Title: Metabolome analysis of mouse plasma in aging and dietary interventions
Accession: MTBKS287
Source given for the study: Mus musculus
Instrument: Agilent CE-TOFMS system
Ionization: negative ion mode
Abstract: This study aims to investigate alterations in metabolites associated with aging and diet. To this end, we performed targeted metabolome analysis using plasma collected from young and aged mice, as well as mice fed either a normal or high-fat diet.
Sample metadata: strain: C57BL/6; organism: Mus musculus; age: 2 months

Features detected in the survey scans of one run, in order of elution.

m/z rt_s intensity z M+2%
60.251 1593 5.8e3 - -
120.415 1593 4.2e3 - -
58.758 1593 4.2e3 - -
118.059 1593 1.9e3 - -
60.432 1593 4.4e3 - -
144.995 1593 1.9e3 - -
124.039 1593 1.5e3 - -
60.184 1594 6.7e3 - -
124.034 1594 1.7e3 - -
120.172 1595 7.1e3 - -
157.038 1595 2.7e3 - -
60.949 1595 2.6e3 - -
61.181 1596 2.4e3 - -
121.419 1596 1.8e3 - -
118.932 1597 1.7e3 - -
61.094 1597 3.2e3 - -
92.403 1597 2.8e3 - -
120.958 1597 2.4e3 - -
60.686 1598 3.3e3 - -
60.378 1599 4.9e3 - -
62.029 1599 2.4e3 - -
61.664 1599 1.6e3 - -
60.166 1599 6.9e3 - -
119.974 1599 6.3e3 - -
58.937 1599 4.4e3 - -
58.713 1599 4.2e3 - -
118.198 1599 2.1e3 - -
120.984 1600 2.3e3 - -
150.043 1600 1.3e3 - -
118.761 1601 1.6e3 - -
194.984 1601 2.3e3 - -
123.993 1603 1.9e3 - -
118.565 1603 1.8e3 - -
62.066 1603 1.4e3 - -
60.188 1604 6.5e3 - -
58.941 1604 4.5e3 - -
58.656 1605 4.3e3 - -
194.988 1605 2.4e3 - -
61.815 1605 1.5e3 - -
61.838 1606 1.4e3 - -
